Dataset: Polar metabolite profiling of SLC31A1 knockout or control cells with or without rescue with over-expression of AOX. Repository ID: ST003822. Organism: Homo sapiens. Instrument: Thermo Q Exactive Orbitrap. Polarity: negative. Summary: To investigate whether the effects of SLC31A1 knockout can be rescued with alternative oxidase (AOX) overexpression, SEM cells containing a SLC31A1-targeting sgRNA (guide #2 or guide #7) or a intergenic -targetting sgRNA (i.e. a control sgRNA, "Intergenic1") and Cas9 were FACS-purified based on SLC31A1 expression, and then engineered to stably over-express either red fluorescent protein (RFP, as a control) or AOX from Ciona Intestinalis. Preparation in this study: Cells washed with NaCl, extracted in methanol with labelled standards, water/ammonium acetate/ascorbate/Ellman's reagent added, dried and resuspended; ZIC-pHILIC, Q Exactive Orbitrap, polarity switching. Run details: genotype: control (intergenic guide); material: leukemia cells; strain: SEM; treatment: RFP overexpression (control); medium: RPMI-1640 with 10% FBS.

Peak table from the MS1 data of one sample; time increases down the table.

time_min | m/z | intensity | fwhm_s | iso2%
10.65 | 457.996 | 1.4e5 | 23 | -
10.65 | 182.997 | 1.4e5 | 9 | -
10.65 | 105.758 | 1.3e5 | 17 | -
10.65 | 422.791 | 1.2e5 | 10 | -
10.65 | 647.007 | 1.2e5 | 12 | -
10.65 | 278.059 | 1.1e5 | 25 | -
10.65 | 228.984 | 9.4e4 | 14 | -
10.65 | 357.047 | 9.2e4 | 14 | -
10.65 | 153.946 | 8.3e4 | 18 | -
10.68 | 135.025 | 1.5e6 | 11 | -
10.68 | 135.034 | 1.3e6 | 12 | -
10.68 | 71.014 | 4.6e5 | 14 | -
10.68 | 273.025 | 3.5e5 | 20 | -
10.68 | 438.023 | 2.7e5 | 12 | -
10.68 | 291.036 | 2.7e5 | 24 | -
10.68 | 195.051 | 2.4e5 | 14 | -
10.68 | 365.085 | 2.3e5 | 20 | -
10.68 | 135.047 | 2.2e5 | 8 | -
10.68 | 207.023 | 2.2e5 | 12 | -
10.68 | 86.025 | 1.4e5 | 17 | -
10.68 | 87.045 | 1.2e5 | 14 | -
10.68 | 112.004 | 1.1e5 | 53 | -
10.68 | 308.052 | 1.1e5 | 5 | -
10.68 | 417.042 | 8.9e4 | 18 | -
10.70 | 135.071 | 5.8e5 | 12 | -
10.70 | 289.033 | 1.6e5 | 12 | -
10.73 | 380.037 | 4.9e5 | 20 | -
10.73 | 364.041 | 2.7e5 | 23 | -
10.73 | 291.084 | 1.9e5 | 21 | -
10.73 | 189.021 | 1.8e5 | 15 | -
10.73 | 312.066 | 1.6e5 | 12 | -
10.73 | 567.055 | 1.5e5 | 12 | -
10.73 | 445.062 | 1.4e5 | 17 | -
10.73 | 135.986 | 1.1e5 | 11 | -
10.73 | 207.093 | 9.8e4 | 20 | -
10.73 | 198.060 | 8.8e4 | 12 | -
10.73 | 453.034 | 8.1e4 | 6 | -
10.75 | 423.071 | 2.1e5 | 29 | -
10.75 | 135.025 | 1.3e6 | 12 | -
10.75 | 311.062 | 1.0e6 | 15 | -
10.75 | 378.037 | 9.4e5 | 18 | -
10.75 | 362.042 | 5.9e5 | 23 | -
10.75 | 317.052 | 1.5e5 | 14 | -
10.75 | 143.072 | 1.2e5 | 88 | -
10.75 | 171.067 | 1.2e5 | 49 | -
10.75 | 181.992 | 1.2e5 | 38 | -
10.75 | 208.047 | 8.7e4 | 6 | -
10.75 | 231.051 | 7.8e4 | 5 | -
10.77 | 422.977 | 1.7e5 | 8 | -
10.77 | 422.946 | 7.8e4 | 8 | -
10.78 | 135.025 | 7.4e5 | 18 | -
10.78 | 112.988 | 6.3e5 | 21 | -
10.78 | 363.069 | 5.3e5 | 22 | -
10.78 | 282.020 | 4.2e5 | 6 | -
10.78 | 439.091 | 1.5e5 | 8 | -
10.78 | 176.020 | 1.5e5 | 12 | -
10.78 | 135.056 | 1.1e5 | 14 | -
10.78 | 795.057 | 9.1e4 | 6 | -
10.78 | 366.971 | 8.9e4 | 12 | -
10.80 | 135.036 | 1.0e6 | 20 | -
10.80 | 505.989 | 5.4e5 | 11 | -
10.80 | 134.987 | 3.9e5 | 5 | -
10.80 | 135.038 | 3.5e5 | 14 | -
10.80 | 78.959 | 3.3e5 | 23 | -
10.80 | 71.014 | 2.7e5 | 6 | -
10.80 | 136.041 | 2.4e5 | 426 | -
10.80 | 405.001 | 2.1e5 | 13 | -
10.80 | 283.265 | 2.1e5 | 74 | -
10.80 | 317.016 | 1.6e5 | 11 | -
10.80 | 229.036 | 1.3e5 | 15 | -
10.80 | 130.015 | 1.2e5 | 8 | -
10.80 | 424.965 | 9.7e4 | 15 | -
10.80 | 150.002 | 9.4e4 | 6 | -
10.82 | 263.476 | 2.0e5 | 14 | -
10.82 | 611.021 | 8.8e4 | 12 | -
10.83 | 88.988 | 1.0e6 | 9 | -
10.83 | 379.069 | 2.4e5 | 9 | -
10.83 | 104.035 | 1.9e5 | 12 | -
10.83 | 527.958 | 1.7e5 | 18 | -
10.83 | 201.041 | 1.4e5 | 15 | -
10.83 | 807.002 | 1.3e5 | 9 | -
10.83 | 364.072 | 1.1e5 | 14 | -
10.83 | 135.013 | 1.0e5 | 6 | -
10.83 | 157.015 | 9.0e4 | 8 | -
10.83 | 442.976 | 9.0e4 | 11 | -
10.83 | 359.990 | 8.7e4 | 11 | -
10.83 | 506.993 | 7.9e4 | 11 | -
10.85 | 633.001 | 1.6e5 | 17 | -
10.85 | 380.065 | 1.0e6 | 14 | 2
10.85 | 134.989 | 4.0e5 | 14 | -
10.85 | 254.991 | 2.3e5 | 12 | -
10.85 | 199.171 | 1.7e5 | 147 | -
10.85 | 207.023 | 1.3e5 | 8 | -
10.85 | 120.999 | 9.8e4 | 14 | -
10.85 | 185.112 | 9.8e4 | 11 | -
10.85 | 121.041 | 9.4e4 | 12 | -
10.85 | 172.958 | 8.9e4 | 8 | -
10.85 | 578.961 | 8.5e4 | 18 | -
10.85 | 99.020 | 8.0e4 | 11 | -
10.87 | 461.058 | 5.2e5 | 14 | -
10.88 | 309.047 | 8.8e5 | 16 | -
10.88 | 87.009 | 8.7e5 | 8 | -
10.88 | 135.073 | 2.7e5 | 5 | -
10.88 | 323.029 | 2.7e5 | 14 | -
10.88 | 355.052 | 1.3e5 | 20 | -
10.88 | 251.041 | 1.1e5 | 14 | -
10.88 | 289.116 | 1.0e5 | 11 | -
10.88 | 76.012 | 9.9e4 | 23 | -
10.88 | 135.044 | 9.2e4 | 20 | -
10.88 | 148.033 | 7.5e4 | 14 | -
10.90 | 149.046 | 1.2e5 | 5 | -
10.90 | 234.062 | 1.1e5 | 11 | -
10.90 | 135.048 | 1.0e5 | 11 | -
10.90 | 179.020 | 8.6e4 | 17 | -
10.90 | 157.087 | 8.0e4 | 14 | -
10.90 | 263.977 | 7.7e4 | 9 | -
10.93 | 335.075 | 3.3e5 | 14 | -
10.93 | 431.084 | 2.2e5 | 12 | -
10.93 | 570.075 | 1.3e5 | 13 | -
10.93 | 257.982 | 1.2e5 | 3 | -
10.93 | 140.035 | 1.1e5 | 9 | -
10.93 | 175.036 | 1.1e5 | 8 | -
10.93 | 139.004 | 1.0e5 | 14 | -
10.93 | 154.048 | 9.1e4 | 14 | -
10.95 | 362.052 | 8.5e5 | 14 | -
10.95 | 329.052 | 1.3e5 | 14 | -
10.96 | 275.041 | 7.7e5 | 17 | -
10.96 | 281.052 | 3.5e5 | 33 | -
10.96 | 263.041 | 3.5e5 | 21 | -
10.96 | 299.041 | 3.1e5 | 11 | -
10.96 | 118.030 | 1.3e5 | 67 | -
10.96 | 132.030 | 1.3e5 | 12 | -
10.96 | 319.045 | 1.1e5 | 14 | -
10.96 | 156.996 | 1.0e5 | 11 | -
10.96 | 174.041 | 8.5e4 | 6 | -
10.96 | 539.125 | 8.4e4 | 34 | -
10.96 | 114.056 | 8.2e4 | 14 | -
10.96 | 134.025 | 7.8e4 | 12 | -
10.98 | 241.012 | 2.9e5 | 11 | -
10.98 | 96.970 | 1.6e6 | 29 | -
10.98 | 106.996 | 1.4e6 | 77 | -
10.98 | 88.988 | 1.1e6 | 15 | -
10.98 | 71.014 | 2.9e5 | 72 | -
10.98 | 134.988 | 2.7e5 | 11 | -
10.98 | 417.069 | 2.0e5 | 15 | -
10.98 | 249.026 | 1.5e5 | 17 | -
10.98 | 201.004 | 1.2e5 | 14 | -
10.98 | 347.062 | 1.1e5 | 19 | -
10.98 | 180.060 | 9.7e4 | 8 | -
10.98 | 172.958 | 9.2e4 | 23 | -
10.98 | 519.100 | 9.0e4 | 28 | -
10.98 | 112.004 | 7.5e4 | 57 | -
11.00 | 357.047 | 2.1e5 | 13 | -
11.01 | 451.074 | 8.7e5 | 14 | -
11.01 | 87.009 | 6.9e5 | 6 | -
11.01 | 337.042 | 3.0e5 | 18 | -
11.01 | 197.977 | 2.4e5 | 32 | -
11.01 | 72.993 | 2.1e5 | 14 | -
11.01 | 405.068 | 1.7e5 | 25 | -
11.01 | 458.903 | 1.5e5 | 3 | -
11.01 | 169.014 | 1.4e5 | 15 | -
11.01 | 129.092 | 1.1e5 | 32 | -
11.01 | 352.042 | 9.3e4 | 32 | -
11.01 | 283.010 | 8.8e4 | 5 | -
11.01 | 509.060 | 8.5e4 | 17 | -
11.01 | 467.048 | 8.3e4 | 5 | -
11.01 | 313.020 | 8.3e4 | 13 | -
11.01 | 319.068 | 8.0e4 | 38 | -
11.01 | 506.088 | 7.8e4 | 12 | -
11.01 | 105.758 | 7.8e4 | 6 | -
11.01 | 201.052 | 7.6e4 | 11 | -
11.01 | 170.010 | 7.6e4 | 8 | -
11.03 | 477.069 | 2.3e5 | 20 | -
11.03 | 221.031 | 1.7e5 | 8 | -
11.03 | 363.057 | 1.1e5 | 23 | -
11.03 | 84.009 | 9.3e4 | 26 | -
11.03 | 153.019 | 8.7e4 | 12 | -
11.03 | 135.013 | 7.5e4 | 9 | -
11.06 | 135.025 | 5.0e5 | 20 | -
11.06 | 206.031 | 1.7e5 | 17 | -
11.06 | 135.038 | 1.5e5 | 9 | -
11.06 | 205.036 | 9.1e4 | 8 | -
11.08 | 557.082 | 2.4e5 | 10 | -
11.08 | 479.105 | 1.6e5 | 32 | -
11.08 | 351.058 | 1.6e5 | 28 | -
11.08 | 135.037 | 1.5e5 | 11 | -
11.08 | 171.103 | 1.4e5 | 69 | -
11.08 | 239.004 | 1.0e5 | 18 | -
11.08 | 237.025 | 9.9e4 | 9 | -
11.08 | 197.913 | 9.3e4 | 71 | -
11.08 | 150.002 | 9.0e4 | 29 | -
11.08 | 228.984 | 8.9e4 | 8 | -
11.08 | 257.031 | 8.4e4 | 31 | -
11.08 | 304.087 | 8.0e4 | 8 | -
11.10 | 421.042 | 9.2e4 | 8 | -
11.11 | 149.009 | 9.2e5 | 14 | -
11.11 | 246.991 | 7.9e5 | 5 | -
11.11 | 87.009 | 6.0e5 | 6 | -
11.11 | 263.022 | 4.6e5 | 8 | -
11.11 | 343.031 | 3.7e5 | 21 | -
11.11 | 303.084 | 3.7e5 | 12 | -
11.11 | 72.993 | 3.3e5 | 14 | -
11.11 | 342.077 | 3.1e5 | 12 | -
11.11 | 235.046 | 2.2e5 | 17 | -
11.11 | 433.063 | 2.1e5 | 20 | -
11.11 | 365.018 | 1.8e5 | 7 | -
11.11 | 184.986 | 1.7e5 | 12 | -
11.11 | 245.994 | 1.6e5 | 8 | -
11.11 | 262.025 | 1.5e5 | 8 | -
11.11 | 368.978 | 1.4e5 | 12 | -
11.11 | 285.073 | 1.4e5 | 12 | -
11.11 | 219.032 | 1.3e5 | 11 | -
11.11 | 319.012 | 1.2e5 | 6 | -
11.11 | 523.074 | 1.1e5 | 29 | -
11.11 | 289.057 | 8.9e4 | 24 | -
11.11 | 130.015 | 7.9e4 | 9 | -
11.13 | 121.003 | 2.0e5 | 11 | -
11.13 | 154.003 | 2.0e5 | 8 | -
11.13 | 78.959 | 1.7e5 | 17 | -
11.13 | 157.087 | 1.1e5 | 23 | -
11.13 | 322.045 | 1.1e5 | 15 | -
11.13 | 231.051 | 8.9e4 | 8 | -
11.13 | 344.035 | 8.7e4 | 8 | -
11.16 | 291.017 | 4.6e5 | 12 | -
11.16 | 119.003 | 1.3e5 | 6 | -
11.16 | 290.021 | 1.2e5 | 8 | -
11.16 | 142.015 | 1.0e5 | 47 | -
11.16 | 439.074 | 9.4e4 | 17 | -
11.16 | 280.961 | 9.4e4 | 8 | -
11.16 | 435.115 | 8.6e4 | 32 | -
11.16 | 558.116 | 7.7e4 | 9 | -
11.18 | 265.057 | 2.4e5 | 17 | -
11.19 | 610.037 | 1.4e5 | 12 | -
11.19 | 185.112 | 1.2e5 | 8 | -
11.19 | 541.085 | 8.7e4 | 31 | -
11.21 | 336.046 | 1.1e6 | 17 | -
11.21 | 291.053 | 2.1e5 | 17 | -
11.21 | 248.973 | 2.0e5 | 83 | -
11.21 | 579.103 | 1.3e5 | 11 | -
11.21 | 404.028 | 1.2e5 | 7 | -
11.21 | 198.061 | 1.1e5 | 24 | -
11.21 | 168.981 | 9.8e4 | 11 | -
11.21 | 229.977 | 9.3e4 | 34 | -
11.21 | 154.048 | 9.0e4 | 35 | -
11.21 | 419.085 | 8.2e4 | 20 | -
11.24 | 426.070 | 3.5e5 | 28 | -
11.24 | 197.996 | 2.8e5 | 25 | -
11.24 | 391.033 | 2.5e5 | 3 | -
11.24 | 257.982 | 2.3e5 | 3 | -
11.24 | 197.976 | 2.3e5 | 8 | -
11.24 | 395.028 | 1.6e5 | 27 | -
11.24 | 127.999 | 1.5e5 | 76 | -
11.24 | 295.031 | 1.3e5 | 3 | -
11.24 | 135.057 | 1.1e5 | 405 | -
11.24 | 99.020 | 9.2e4 | 9 | -
11.24 | 156.030 | 7.5e4 | 8 | -
11.26 | 365.037 | 2.5e5 | 12 | -
11.26 | 138.986 | 1.0e5 | 21 | -
11.26 | 482.048 | 9.6e4 | 10 | -
11.26 | 185.082 | 7.6e4 | 14 | -
11.26 | 142.051 | 7.6e4 | 11 | -
11.28 | 285.026 | 7.4e5 | 13 | -
11.28 | 337.047 | 2.4e5 | 11 | -
11.29 | 241.036 | 1.5e5 | 12 | -
11.29 | 126.020 | 1.4e5 | 66 | -
11.29 | 408.059 | 1.3e5 | 21 | -
11.29 | 135.072 | 1.0e5 | 6 | -
11.29 | 495.044 | 8.8e4 | 11 | -
11.29 | 189.021 | 8.6e4 | 11 | -
11.29 | 107.991 | 7.8e4 | 11 | -
11.31 | 424.043 | 7.7e5 | 8 | -
11.31 | 483.044 | 3.9e5 | 10 | -
11.31 | 193.036 | 3.8e5 | 15 | -
11.31 | 113.024 | 2.9e5 | 120 | -
11.31 | 197.978 | 2.6e5 | 12 | -
11.31 | 439.034 | 1.9e5 | 10 | -
11.31 | 484.063 | 1.3e5 | 6 | -
11.31 | 371.539 | 1.1e5 | 11 | -
11.31 | 336.026 | 1.1e5 | 8 | -
11.31 | 441.068 | 1.0e5 | 8 | -
11.31 | 286.029 | 1.0e5 | 11 | -
11.31 | 273.062 | 9.1e4 | 21 | -
11.31 | 84.009 | 8.2e4 | 20 | -
11.33 | 381.078 | 7.7e4 | 18 | -
11.34 | 87.009 | 9.1e5 | 14 | -
11.34 | 99.009 | 9.1e5 | 44 | -
11.34 | 305.052 | 5.3e5 | 15 | -
11.34 | 337.022 | 4.9e5 | 8 | -
11.34 | 485.060 | 4.3e5 | 8 | -
11.34 | 154.003 | 1.9e5 | 6 | -
11.34 | 417.053 | 1.4e5 | 11 | -
11.34 | 497.059 | 1.3e5 | 9 | -
11.34 | 439.054 | 1.2e5 | 9 | -
11.34 | 153.945 | 1.0e5 | 31 | -
11.34 | 86.025 | 9.7e4 | 14 | -
11.34 | 157.014 | 8.2e4 | 18 | -
11.34 | 153.019 | 7.9e4 | 17 | -
11.34 | 397.042 | 7.5e4 | 15 | -
11.36 | 381.049 | 1.3e6 | 15 | -
11.36 | 380.052 | 3.2e5 | 14 | -
11.36 | 301.021 | 2.6e5 | 14 | -
11.36 | 75.009 | 9.7e5 | 11 | -
11.36 | 426.042 | 4.3e5 | 10 | -
11.36 | 362.085 | 2.9e5 | 15 | -
11.36 | 211.034 | 2.8e5 | 17 | -
11.36 | 88.984 | 2.2e5 | 12 | -
11.36 | 165.047 | 1.9e5 | 14 | -
11.36 | 119.035 | 1.5e5 | 26 | -
11.36 | 146.018 | 1.5e5 | 69 | -
11.36 | 744.088 | 1.3e5 | 11 | -
11.36 | 353.054 | 1.1e5 | 8 | -
11.36 | 643.120 | 1.1e5 | 11 | -
11.36 | 149.046 | 9.9e4 | 12 | -
11.36 | 152.036 | 9.1e4 | 20 | -
11.36 | 406.044 | 8.8e4 | 30 | -
11.38 | 409.100 | 1.3e6 | 22 | -
11.38 | 426.058 | 7.1e5 | 13 | -
11.38 | 441.050 | 4.6e5 | 15 | -
11.39 | 100.988 | 8.9e5 | 8 | -
11.39 | 304.996 | 8.2e5 | 12 | -
11.39 | 245.030 | 2.5e5 | 27 | -
11.39 | 233.011 | 2.3e5 | 11 | -
11.39 | 505.084 | 2.2e5 | 15 | -
11.39 | 304.000 | 2.0e5 | 11 | -
11.39 | 443.014 | 1.8e5 | 12 | -
11.39 | 365.018 | 1.8e5 | 11 | -
11.39 | 148.033 | 1.1e5 | 29 | -
11.39 | 134.047 | 1.1e5 | 21 | -
11.39 | 283.068 | 7.9e4 | 11 | -
11.39 | 439.022 | 7.8e4 | 8 | -
11.39 | 419.068 | 7.5e4 | 9 | -
11.42 | 89.010 | 2.6e5 | 11 | -
11.42 | 245.011 | 1.5e5 | 12 | -
11.42 | 320.995 | 1.5e5 | 9 | -
11.42 | 338.967 | 1.0e5 | 14 | -
11.42 | 165.097 | 9.9e4 | 14 | -
11.42 | 262.025 | 9.8e4 | 9 | -
11.42 | 257.982 | 9.3e4 | 5 | -
11.42 | 345.059 | 8.8e4 | 12 | -
11.42 | 232.015 | 8.4e4 | 6 | -
11.42 | 129.969 | 8.3e4 | 11 | -
11.42 | 651.077 | 7.9e4 | 9 | -
11.42 | 296.026 | 7.7e4 | 11 | -
11.42 | 168.984 | 7.5e4 | 17 | -
11.44 | 306.016 | 1.1e6 | 11 | -
11.44 | 263.022 | 3.3e5 | 11 | -
11.44 | 321.009 | 2.5e5 | 16 | -
11.44 | 261.006 | 1.8e5 | 11 | -
11.44 | 418.960 | 1.3e5 | 14 | -
11.44 | 128.968 | 6.5e5 | 12 | -
11.44 | 290.948 | 4.3e5 | 10 | -
11.44 | 322.971 | 3.5e5 | 11 | -
11.44 | 132.995 | 2.7e5 | 12 | -
11.44 | 340.983 | 2.5e5 | 15 | -
11.44 | 200.953 | 2.2e5 | 12 | -
11.44 | 254.991 | 1.8e5 | 17 | -
11.44 | 155.035 | 1.7e5 | 23 | -
11.44 | 221.939 | 1.7e5 | 14 | -
11.44 | 222.937 | 1.7e5 | 10 | -
11.44 | 441.089 | 9.7e4 | 13 | -
11.44 | 164.984 | 9.7e4 | 14 | -
11.44 | 365.055 | 9.6e4 | 12 | -
11.44 | 310.050 | 9.6e4 | 17 | -
11.44 | 149.955 | 9.2e4 | 6 | -
11.44 | 130.966 | 9.2e4 | 9 | -
11.44 | 250.950 | 7.7e4 | 9 | -
11.46 | 399.058 | 1.1e5 | 21 | -
11.47 | 148.955 | 1.4e6 | 12 | -
11.47 | 215.056 | 2.7e5 | 18 | -
11.47 | 110.970 | 2.6e5 | 20 | -
11.47 | 467.086 | 2.2e5 | 10 | -
11.47 | 336.058 | 1.9e5 | 31 | -
11.47 | 221.944 | 1.5e5 | 11 | -
11.47 | 410.991 | 1.5e5 | 12 | -
11.47 | 201.041 | 1.4e5 | 28 | -
11.47 | 186.965 | 1.4e5 | 17 | -
11.47 | 202.942 | 1.3e5 | 11 | -
11.47 | 375.058 | 1.3e5 | 21 | -
11.47 | 300.914 | 1.0e5 | 6 | -
11.47 | 179.020 | 9.5e4 | 21 | -
11.47 | 531.033 | 8.7e4 | 11 | -
11.47 | 88.982 | 8.2e4 | 11 | -
11.47 | 185.009 | 8.0e4 | 18 | -
11.49 | 298.917 | 1.0e6 | 10 | -
11.49 | 204.999 | 8.9e5 | 15 | -
11.49 | 87.009 | 8.8e5 | 11 | -
11.49 | 409.044 | 8.4e5 | 23 | -
11.49 | 88.985 | 4.0e5 | 9 | -
11.49 | 364.053 | 3.1e5 | 15 | -
11.49 | 235.027 | 2.4e5 | 12 | -
11.49 | 204.980 | 2.0e5 | 11 | -
11.49 | 109.041 | 1.7e5 | 514 | -
11.49 | 305.063 | 1.5e5 | 9 | -
11.49 | 161.026 | 1.2e5 | 15 | -
11.49 | 251.078 | 1.1e5 | 17 | -
11.49 | 131.999 | 7.4e4 | 11 | -
11.52 | 203.020 | 9.6e5 | 15 | -
11.52 | 88.991 | 4.5e5 | 11 | -
11.52 | 112.988 | 3.1e5 | 14 | -
11.52 | 197.996 | 3.0e5 | 20 | -
